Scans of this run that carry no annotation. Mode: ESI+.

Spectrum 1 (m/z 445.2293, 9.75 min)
No.	ProductMz	intensity
1	83.083	165
2	140.041	112
3	207.111	126
4	227.194	198
5	289.214	205
6	341.201	231
7	380.429	152
8	399.235	370
9	417.376	165
10	436.312	112
11	440.784	119
12	443.198	139
13	443.286	251
14	443.333	999

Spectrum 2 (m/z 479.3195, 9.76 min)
No.	ProductMz	intensity
1	98.984	999
2	137.060	130
3	155.001	160
4	176.153	130
5	255.302	90
6	267.167	180
7	268.177	135
8	269.181	120
9	309.101	175
10	311.136	195
11	435.355	195
12	476.308	95
13	477.399	125
14	477.438	95

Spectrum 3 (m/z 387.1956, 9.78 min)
No.	ProductMz	intensity
1	225.276	44
2	227.031	79
3	239.143	40
4	276.224	48
5	341.192	134
6	372.242	51
7	384.368	51
8	385.291	95
9	387.197	999

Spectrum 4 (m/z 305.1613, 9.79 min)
No.	ProductMz	intensity
1	81.069	456
2	113.059	478
3	257.238	565
4	303.096	565
5	303.137	999
6	303.172	739
7	303.268	348

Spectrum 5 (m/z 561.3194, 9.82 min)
No.	ProductMz	intensity
1	101.072	52
2	117.095	109
3	124.037	55
4	124.083	265
5	126.062	66
6	310.306	98
7	327.337	52
8	446.501	61
9	457.283	76
10	516.332	127
11	559.329	83
12	559.380	999
13	559.499	68
14	561.324	763

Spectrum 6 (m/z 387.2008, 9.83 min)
No.	ProductMz	intensity
1	128.104	54
2	133.084	71
3	156.048	68
4	186.998	74
5	221.156	99
6	311.220	93
7	340.302	51
8	341.191	136
9	342.191	45
10	371.222	59
11	384.325	51
12	385.264	119
13	387.196	999

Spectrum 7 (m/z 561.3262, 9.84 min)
No.	ProductMz	intensity
1	105.068	66
2	124.083	137
3	158.961	46
4	178.111	48
5	193.122	46
6	310.306	108
7	375.097	66
8	396.244	50
9	513.379	99
10	515.314	110
11	558.343	52
12	559.380	925
13	559.521	157
14	561.324	999

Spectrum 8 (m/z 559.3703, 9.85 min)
No.	ProductMz	intensity
1	87.044	982
2	124.090	576
3	125.090	440
4	184.068	610
5	257.234	593
6	418.056	474
7	503.282	457
8	510.418	457
9	516.330	999
10	528.811	474
11	556.357	508
12	556.446	508
13	557.370	474
14	557.414	440

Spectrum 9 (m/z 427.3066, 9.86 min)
No.	ProductMz	intensity
1	90.976	85
2	165.094	53
3	175.109	104
4	187.082	74
5	189.076	56
6	216.183	56
7	233.185	66
8	247.128	53
9	262.142	61
10	408.341	42
11	425.293	69
12	427.301	999

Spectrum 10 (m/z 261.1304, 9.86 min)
No.	ProductMz	intensity
1	110.056	52
2	133.158	87
3	191.086	101
4	233.147	81
5	261.129	999

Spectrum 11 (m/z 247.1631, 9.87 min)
No.	ProductMz	intensity
1	124.085	999
2	165.118	239
3	204.066	44
4	206.148	63
5	229.161	51
6	230.126	46
7	247.165	109

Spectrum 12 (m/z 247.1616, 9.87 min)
No.	ProductMz	intensity
1	124.085	999
2	148.089	89
3	149.928	36
4	165.115	46
5	166.112	32
6	189.109	62
7	202.078	38
8	206.140	157
9	207.120	70

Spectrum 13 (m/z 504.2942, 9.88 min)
No.	ProductMz	intensity
1	83.066	661
2	135.097	309
3	317.934	235
4	399.237	279
5	428.231	294
6	457.280	999
7	458.282	338
8	459.262	338
9	461.296	294
10	501.296	632
11	501.336	529
12	501.376	397
13	502.356	250

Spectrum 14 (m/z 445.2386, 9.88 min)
No.	ProductMz	intensity
1	205.083	60
2	209.150	55
3	275.236	55
4	307.298	55
5	342.007	78
6	353.221	71
7	371.331	52
8	397.178	86
9	397.263	71
10	399.230	167
11	427.340	52
12	443.169	125
13	443.331	416
14	445.241	999

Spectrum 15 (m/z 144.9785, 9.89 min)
No.	ProductMz	intensity
1	103.956	37
2	121.963	999
3	122.000	39
4	123.966	53
5	131.959	294
6	144.980	411

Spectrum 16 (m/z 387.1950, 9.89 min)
No.	ProductMz	intensity
1	263.285	74
2	339.352	34
3	341.189	140
4	385.199	68
5	385.254	444
6	385.296	114
7	387.195	999

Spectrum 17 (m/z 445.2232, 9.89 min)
No.	ProductMz	intensity
1	121.091	175
2	149.023	182
3	163.147	198
4	165.096	285
5	180.105	182
6	191.098	214
7	263.167	309
8	265.154	230
9	379.276	175
10	399.229	238
11	443.067	222
12	443.303	897
13	443.337	999
14	443.444	206

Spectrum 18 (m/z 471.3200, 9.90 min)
No.	ProductMz	intensity
1	189.166	965
2	235.109	861
3	251.120	758
4	290.229	999
5	435.363	689
6	454.419	655
7	468.268	930
8	468.496	827
9	469.310	758

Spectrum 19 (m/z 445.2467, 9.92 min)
No.	ProductMz	intensity
1	95.080	79
2	134.100	88
3	167.035	48
4	240.174	48
5	256.183	99
6	399.239	320
7	400.244	48
8	404.976	48
9	442.373	51
10	442.427	45
11	443.249	71
12	443.299	309
13	443.330	317
14	445.241	999

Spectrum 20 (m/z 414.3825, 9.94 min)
No.	ProductMz	intensity
1	81.068	240
2	83.050	170
3	91.052	127
4	97.064	663
5	109.063	489
6	111.078	153
7	123.078	388
8	172.122	157
9	229.187	118
10	246.187	161
11	369.213	135
12	394.079	127
13	401.938	170
14	414.381	999

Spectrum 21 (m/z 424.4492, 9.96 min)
No.	ProductMz	intensity
1	147.118	39
2	156.025	65
3	195.116	48
4	223.115	85
5	257.112	39
6	284.914	39
7	285.301	76
8	365.232	48
9	408.346	60
10	424.455	999

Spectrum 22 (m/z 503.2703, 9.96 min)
No.	ProductMz	intensity
1	174.128	678
2	197.118	415
3	244.878	810
4	282.277	415
5	334.313	471
6	353.237	434
7	429.275	339
8	433.012	396
9	443.332	377
10	458.277	377
11	469.233	471
12	500.452	773
13	501.128	603
14	501.364	999

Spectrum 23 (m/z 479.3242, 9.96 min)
No.	ProductMz	intensity
1	85.101	54
2	98.983	139
3	124.938	90
4	267.173	178
5	275.229	54
6	304.784	75
7	354.181	64
8	375.405	62
9	435.221	93
10	435.357	72
11	476.262	49
12	477.281	90
13	477.414	51
14	479.321	999

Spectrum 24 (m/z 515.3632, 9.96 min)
No.	ProductMz	intensity
1	190.899	298
2	203.089	259
3	256.246	247
4	274.266	259
5	283.260	999
6	285.308	467
7	293.247	247
8	355.205	311
9	373.160	402
10	411.253	311
11	428.270	259
12	470.341	428
13	512.487	259
14	513.375	610

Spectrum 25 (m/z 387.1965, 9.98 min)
No.	ProductMz	intensity
1	82.943	42
2	133.085	48
3	168.072	55
4	177.106	60
5	222.915	51
6	325.129	60
7	341.195	106
8	343.173	37
9	385.255	118
10	385.282	136
11	387.198	999

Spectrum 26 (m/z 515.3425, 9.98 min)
No.	ProductMz	intensity
1	258.030	365
2	359.240	285
3	411.270	301
4	465.349	270
5	469.316	254
6	470.301	428
7	479.329	285
8	512.341	285
9	512.395	254
10	512.504	999
11	513.499	412

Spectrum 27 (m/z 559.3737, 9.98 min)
No.	ProductMz	intensity
1	124.080	70
2	125.070	80
3	143.061	96
4	203.125	83
5	225.104	73
6	261.159	106
7	364.324	80
8	412.275	76
9	457.272	202
10	515.311	149
11	516.319	149
12	556.370	156
13	557.388	169
14	559.380	999

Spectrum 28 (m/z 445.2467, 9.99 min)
No.	ProductMz	intensity
1	140.065	202
2	151.093	247
3	221.074	314
4	223.050	202
5	273.164	180
6	313.099	247
7	398.075	359
8	399.230	999
9	400.248	202
10	418.391	180
11	442.399	213
12	443.238	247
13	443.311	831

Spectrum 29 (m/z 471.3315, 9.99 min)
No.	ProductMz	intensity
1	187.107	66
2	241.006	76
3	242.288	115
4	281.268	125
5	299.254	79
6	430.404	79
7	437.305	53
8	468.322	53
9	468.386	89
10	469.291	105
11	469.316	108
12	469.397	89
13	471.331	999

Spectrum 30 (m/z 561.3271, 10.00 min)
No.	ProductMz	intensity
1	124.084	54
2	141.096	41
3	205.073	42
4	253.141	59
5	299.135	37
6	310.311	54
7	457.273	52
8	479.847	37
9	515.317	47
10	516.324	69
11	557.383	48
12	559.379	999
13	559.517	216
14	561.322	939

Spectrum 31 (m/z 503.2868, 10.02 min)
No.	ProductMz	intensity
1	123.082	110
2	166.060	66
3	369.182	66
4	370.320	60
5	399.241	100
6	457.270	160
7	458.282	125
8	459.292	60
9	485.309	56
10	500.348	97
11	501.298	147
12	501.341	185
13	501.372	185
14	503.281	999

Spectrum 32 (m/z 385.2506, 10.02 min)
No.	ProductMz	intensity
1	80.949	500
2	383.272	999
3	383.320	656

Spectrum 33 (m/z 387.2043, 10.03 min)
No.	ProductMz	intensity
1	216.920	96
2	283.157	127
3	341.193	426
4	371.229	157
5	384.282	137
6	385.253	999
7	385.291	578
8	385.358	112

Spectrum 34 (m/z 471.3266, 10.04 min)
No.	ProductMz	intensity
1	95.086	92
2	113.128	75
3	308.092	73
4	404.905	40
5	425.414	59
6	427.269	61
7	433.002	40
8	466.057	68
9	468.353	68
10	469.214	68
11	469.298	45
12	469.438	38
13	471.330	999

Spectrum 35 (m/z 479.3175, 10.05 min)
No.	ProductMz	intensity
1	98.982	175
2	124.936	57
3	142.945	43
4	198.186	92
5	228.229	43
6	247.161	57
7	311.137	140
8	329.155	65
9	362.982	73
10	436.351	73
11	477.247	57
12	479.322	999

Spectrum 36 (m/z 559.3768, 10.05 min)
No.	ProductMz	intensity
1	87.043	55
2	88.048	68
3	110.107	72
4	111.114	61
5	125.089	54
6	293.177	63
7	317.166	48
8	411.279	78
9	457.280	103
10	497.091	52
11	515.316	76
12	557.367	151
13	557.433	113
14	559.384	999

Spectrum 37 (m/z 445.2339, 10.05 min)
No.	ProductMz	intensity
1	87.055	75
2	165.091	60
3	183.063	56
4	190.098	94
5	191.100	47
6	200.234	71
7	341.184	51
8	342.189	60
9	357.181	79
10	399.241	81
11	429.769	47
12	443.299	300
13	443.344	150
14	445.237	999

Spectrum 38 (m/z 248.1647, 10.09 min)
No.	ProductMz	intensity
1	83.060	50
2	124.085	999
3	125.089	193
4	165.081	42
5	189.108	46
6	207.141	34

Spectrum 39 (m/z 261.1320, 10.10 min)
No.	ProductMz	intensity
1	121.092	60
2	191.975	44
3	219.186	88
4	261.130	999

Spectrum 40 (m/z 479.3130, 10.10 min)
No.	ProductMz	intensity
1	90.978	180
2	98.981	999
3	124.938	590
4	134.998	303
5	227.201	467
6	254.980	164
7	267.174	205
8	311.136	663
9	412.958	172
10	421.181	156
11	430.303	238
12	436.392	328
13	476.750	197
14	477.302	188

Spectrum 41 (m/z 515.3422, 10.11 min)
No.	ProductMz	intensity
1	80.947	434
2	223.092	500
3	267.014	565
4	412.279	543
5	469.298	500
6	471.286	565
7	498.468	456
8	512.394	999
9	512.499	977
10	513.340	977
11	513.500	890

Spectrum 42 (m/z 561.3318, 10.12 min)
No.	ProductMz	intensity
1	126.067	44
2	129.089	63
3	241.102	95
4	265.168	49
5	282.281	90
6	310.309	51
7	493.229	60
8	515.336	51
9	537.356	49
10	558.379	91
11	559.379	999
12	559.444	46
13	559.516	366
14	559.626	49

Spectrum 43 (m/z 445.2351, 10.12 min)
No.	ProductMz	intensity
1	162.999	67
2	165.091	56
3	305.198	33
4	331.166	52
5	341.201	54
6	357.187	46
7	399.237	152
8	400.229	48
9	426.970	40
10	443.289	181
11	443.327	166
12	445.240	999

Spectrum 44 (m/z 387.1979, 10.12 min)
No.	ProductMz	intensity
1	147.099	82
2	229.810	49
3	257.226	38
4	283.158	49
5	300.107	47
6	341.146	66
7	341.194	101
8	385.173	45
9	385.254	165
10	385.292	118
11	387.198	999

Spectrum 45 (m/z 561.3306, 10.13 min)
No.	ProductMz	intensity
1	87.044	28
2	97.061	30
3	124.085	103
4	233.042	40
5	264.261	67
6	283.260	30
7	413.279	28
8	459.283	34
9	479.266	29
10	515.317	230
11	557.373	30
12	559.384	807
13	559.518	175
14	561.324	999

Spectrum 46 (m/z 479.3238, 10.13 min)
No.	ProductMz	intensity
1	80.972	70
2	98.981	171
3	124.934	210
4	126.938	60
5	211.146	86
6	296.817	65
7	313.138	54
8	359.218	96
9	419.301	57
10	435.356	52
11	437.353	80
12	439.314	65
13	477.388	60
14	479.323	999

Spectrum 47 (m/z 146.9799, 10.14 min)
No.	ProductMz	intensity
1	121.962	61
2	123.962	999
3	124.960	54
4	131.959	74
5	133.959	481

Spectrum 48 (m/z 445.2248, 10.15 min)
No.	ProductMz	intensity
1	88.049	174
2	123.116	121
3	154.998	228
4	197.019	168
5	300.129	201
6	341.201	215
7	359.204	154
8	371.220	181
9	399.233	570
10	400.234	161
11	424.988	194
12	442.355	127
13	443.296	382
14	443.334	999

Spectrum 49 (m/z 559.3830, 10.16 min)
No.	ProductMz	intensity
1	87.042	152
2	88.048	54
3	189.140	73
4	382.316	66
5	407.767	66
6	423.958	93
7	504.536	42
8	515.317	140
9	522.259	42
10	556.368	44
11	557.142	42
12	557.380	100
13	557.489	51
14	559.381	999

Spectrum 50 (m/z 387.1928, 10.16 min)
No.	ProductMz	intensity
1	335.159	33
2	341.197	150
3	368.287	37
4	385.247	255
5	385.290	166
6	387.197	999

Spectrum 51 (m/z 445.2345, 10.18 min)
No.	ProductMz	intensity
1	136.119	420
2	162.091	376
3	341.203	275
4	342.204	275
5	399.232	753
6	399.866	246
7	402.011	434
8	403.053	261
9	427.206	232
10	442.220	261
11	442.321	565
12	443.216	289
13	443.325	999

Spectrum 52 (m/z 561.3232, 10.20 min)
No.	ProductMz	intensity
1	329.249	47
2	391.759	40
3	457.278	75
4	464.418	36
5	475.971	53
6	513.388	45
7	515.274	43
8	515.316	84
9	516.323	62
10	558.490	48
11	558.554	36
12	559.381	951
13	559.516	284
14	561.326	999

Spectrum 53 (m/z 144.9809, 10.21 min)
No.	ProductMz	intensity
1	121.965	999
2	123.955	28
3	131.961	268
4	144.980	340

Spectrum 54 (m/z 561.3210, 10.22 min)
No.	ProductMz	intensity
1	117.089	51
2	124.087	55
3	125.082	64
4	140.041	53
5	201.167	55
6	282.280	101
7	308.303	55
8	310.312	76
9	436.144	55
10	522.159	49
11	524.134	62
12	559.378	999
13	559.517	217
14	561.322	794

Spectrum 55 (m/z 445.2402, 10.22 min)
No.	ProductMz	intensity
1	167.066	79
2	225.037	39
3	305.020	68
4	341.193	79
5	355.342	61
6	396.199	63
7	399.237	215
8	400.233	50
9	418.002	54
10	443.177	50
11	443.300	86
12	443.337	136
13	445.237	999

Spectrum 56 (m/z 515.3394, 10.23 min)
No.	ProductMz	intensity
1	123.114	702
2	161.077	810
3	205.110	540
4	256.263	648
5	257.261	513
6	311.278	729
7	329.210	486
8	343.937	486
9	429.730	783
10	469.325	459
11	488.416	513
12	512.417	567
13	512.517	999
14	513.323	702

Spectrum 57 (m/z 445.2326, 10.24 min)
No.	ProductMz	intensity
1	156.069	168
2	163.147	154
3	205.102	235
4	330.987	181
5	341.176	208
6	399.234	757
7	443.242	161
8	443.299	530
9	443.332	999

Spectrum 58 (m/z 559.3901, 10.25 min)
No.	ProductMz	intensity
1	124.086	999
2	199.127	365
3	203.127	492
4	394.963	428
5	399.227	365
6	457.278	571
7	469.347	714
8	474.275	396
9	476.433	381
10	515.328	920
11	537.258	571
12	541.389	396
13	557.400	460
14	557.819	539

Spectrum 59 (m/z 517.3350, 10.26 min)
No.	ProductMz	intensity
1	212.107	83
2	339.278	45
3	470.308	39
4	479.322	73
5	489.047	49
6	514.335	47
7	514.400	33
8	515.250	53
9	515.356	999
10	515.543	43
11	517.338	230

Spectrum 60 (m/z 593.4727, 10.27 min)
No.	ProductMz	intensity
1	283.229	56
2	283.268	32
3	291.211	44
4	311.292	35
5	322.961	38
6	337.152	38
7	355.080	41
8	467.334	86
9	509.298	33
10	545.364	32
11	590.353	109
12	591.357	110
13	591.593	35
14	593.478	999

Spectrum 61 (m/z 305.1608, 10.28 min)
No.	ProductMz	intensity
1	91.054	320
2	182.078	320
3	281.012	528
4	303.142	999

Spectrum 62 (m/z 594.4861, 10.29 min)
No.	ProductMz	intensity
1	200.120	130
2	221.137	101
3	263.224	115
4	327.348	120
5	366.985	106
6	475.459	125
7	489.534	130
8	535.250	110
9	586.980	130
10	591.372	331
11	591.509	178
12	591.901	120
13	592.432	106
14	594.485	999

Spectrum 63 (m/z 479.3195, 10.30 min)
No.	ProductMz	intensity
1	80.965	65
2	98.984	65
3	124.937	242
4	172.966	59
5	199.051	59
6	203.047	46
7	227.178	73
8	311.141	92
9	390.979	62
10	396.034	75
11	429.150	54
12	476.307	65
13	479.320	999

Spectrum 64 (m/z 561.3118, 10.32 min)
No.	ProductMz	intensity
1	309.323	44
2	399.227	44
3	429.368	42
4	443.321	44
5	457.275	79
6	468.868	47
7	469.312	42
8	513.378	37
9	515.319	101
10	518.991	44
11	541.445	37
12	558.083	68
13	559.379	999
14	559.514	306

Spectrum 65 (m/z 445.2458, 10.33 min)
No.	ProductMz	intensity
1	166.088	47
2	267.197	40
3	299.133	59
4	399.234	251
5	428.107	38
6	442.440	68
7	443.211	71
8	443.260	40
9	443.308	209
10	445.241	999

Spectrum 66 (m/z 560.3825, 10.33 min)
No.	ProductMz	intensity
1	155.105	104
2	170.032	109
3	237.206	133
4	257.116	114
5	265.266	114
6	283.265	152
7	450.187	128
8	476.018	104
9	513.339	147
10	514.959	147
11	515.318	227
12	516.022	237
13	557.460	133
14	560.383	999

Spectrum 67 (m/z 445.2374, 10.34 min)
No.	ProductMz	intensity
1	123.079	66
2	124.069	46
3	281.021	32
4	341.162	32
5	341.747	34
6	342.195	55
7	353.226	35
8	399.202	34
9	443.322	381
10	445.239	999

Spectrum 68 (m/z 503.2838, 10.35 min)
No.	ProductMz	intensity
1	107.039	48
2	135.116	41
3	171.146	44
4	175.954	44
5	260.202	39
6	399.240	76
7	412.272	41
8	437.209	41
9	457.285	95
10	463.003	57
11	482.476	44
12	500.370	56
13	501.337	217
14	503.285	999

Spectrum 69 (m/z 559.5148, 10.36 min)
No.	ProductMz	intensity
1	87.045	146
2	102.953	65
3	124.085	65
4	262.180	107
5	310.304	65
6	407.074	42
7	513.312	42
8	514.359	56
9	515.320	169
10	516.294	53
11	519.285	51
12	540.363	58
13	556.370	56
14	559.522	999

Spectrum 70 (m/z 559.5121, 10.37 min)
No.	ProductMz	intensity
1	87.041	928
2	88.037	547
3	90.975	547
4	319.132	761
5	458.277	595
6	459.284	999
7	507.271	713
8	509.611	690
9	515.320	832
10	556.381	618
11	556.528	903
12	556.996	571
13	557.377	999
14	557.454	975

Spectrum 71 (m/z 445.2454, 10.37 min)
No.	ProductMz	intensity
1	90.975	81
2	139.074	70
3	242.924	49
4	250.094	49
5	357.192	67
6	399.227	116
7	400.230	81
8	401.261	46
9	417.254	46
10	442.449	54
11	443.330	394
12	443.539	70
13	445.242	999

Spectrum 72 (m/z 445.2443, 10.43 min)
No.	ProductMz	intensity
1	121.096	51
2	149.129	54
3	265.083	109
4	338.171	45
5	342.188	56
6	387.200	56
7	399.242	103
8	404.978	51
9	440.991	60
10	443.212	47
11	443.250	71
12	443.301	118
13	443.424	43
14	445.240	999

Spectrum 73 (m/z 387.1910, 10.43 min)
No.	ProductMz	intensity
1	80.944	136
2	135.111	185
3	138.981	243
4	312.126	214
5	312.969	136
6	341.196	742
7	385.211	185
8	385.245	257
9	385.287	999

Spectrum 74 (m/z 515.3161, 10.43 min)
No.	ProductMz	intensity
1	238.975	589
2	271.222	666
3	283.252	640
4	299.069	640
5	369.220	666
6	386.953	845
7	399.257	640
8	411.270	692
9	469.304	666
10	470.278	666
11	512.505	820
12	513.287	743
13	513.368	999
14	513.473	845

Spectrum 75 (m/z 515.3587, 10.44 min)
No.	ProductMz	intensity
1	225.023	38
2	231.017	55
3	302.280	35
4	391.215	31
5	427.255	46
6	467.355	36
7	469.302	55
8	479.746	46
9	510.109	55
10	512.500	60
11	513.337	40
12	513.506	40
13	515.352	999

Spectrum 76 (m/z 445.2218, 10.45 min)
No.	ProductMz	intensity
1	276.954	423
2	283.267	282
3	389.259	353
4	399.243	341
5	403.336	529
6	428.352	212
7	442.282	212
8	443.212	259
9	443.293	999

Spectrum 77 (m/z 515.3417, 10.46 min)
No.	ProductMz	intensity
1	99.078	435
2	155.177	387
3	252.126	580
4	267.061	435
5	283.274	564
6	311.136	516
7	333.292	322
8	367.796	339
9	381.295	387
10	469.307	403
11	490.753	274
12	512.509	999
13	513.339	290
14	513.504	306

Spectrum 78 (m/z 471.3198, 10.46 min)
No.	ProductMz	intensity
1	168.136	919
2	298.207	999
3	424.365	800
4	424.384	999
5	466.751	719
6	467.279	879
7	469.292	640

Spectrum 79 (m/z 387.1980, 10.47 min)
No.	ProductMz	intensity
1	90.975	31
2	122.093	53
3	168.070	42
4	179.140	31
5	222.976	28
6	254.140	30
7	330.272	42
8	339.323	34
9	341.196	100
10	341.345	25
11	385.107	33
12	385.255	256
13	387.197	999

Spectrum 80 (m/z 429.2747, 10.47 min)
No.	ProductMz	intensity
1	90.975	85
2	190.969	98
3	409.415	79
4	427.001	52
5	427.300	999
6	429.278	318

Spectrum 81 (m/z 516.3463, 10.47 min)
No.	ProductMz	intensity
1	90.091	297
2	117.975	312
3	140.062	390
4	256.265	390
5	419.385	328
6	449.210	312
7	459.968	609
8	469.312	999
9	495.496	453
10	513.254	390
11	513.328	297
12	513.404	343

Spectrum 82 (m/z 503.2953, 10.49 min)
No.	ProductMz	intensity
1	234.225	577
2	253.012	555
3	310.123	777
4	377.162	599
5	399.224	577
6	433.008	422
7	437.004	999
8	447.146	511
9	449.186	377
10	455.057	511
11	457.276	799
12	473.201	533
13	501.295	488
14	501.339	866

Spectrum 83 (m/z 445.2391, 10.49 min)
No.	ProductMz	intensity
1	233.227	39
2	260.056	65
3	262.141	57
4	331.217	74
5	341.052	51
6	341.199	35
7	374.194	55
8	399.232	96
9	404.972	37
10	443.286	162
11	443.344	215
12	445.241	999

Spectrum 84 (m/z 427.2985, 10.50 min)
No.	ProductMz	intensity
1	145.098	70
2	165.086	72
3	240.982	77
4	246.236	110
5	322.984	47
6	336.328	65
7	384.981	75
8	402.347	82
9	409.293	67
10	425.219	50
11	425.271	55
12	425.317	90
13	427.295	999

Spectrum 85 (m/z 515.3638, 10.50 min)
No.	ProductMz	intensity
1	136.888	428
2	175.132	408
3	272.250	713
4	328.654	652
5	479.289	448
6	512.509	999
7	513.337	754

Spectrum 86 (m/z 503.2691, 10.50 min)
No.	ProductMz	intensity
1	90.967	322
2	177.111	532
3	195.092	306
4	336.099	306
5	349.206	741
6	353.220	355
7	399.226	596
8	437.185	500
9	457.252	548
10	457.286	999
11	501.358	548

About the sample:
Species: Homo sapiens
Instrument: maXis
Study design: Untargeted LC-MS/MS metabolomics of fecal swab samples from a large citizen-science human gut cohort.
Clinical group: unhealthy (not otherwise specified)
Extract: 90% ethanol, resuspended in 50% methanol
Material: feces
Dataset: AmericanGut3K dataset
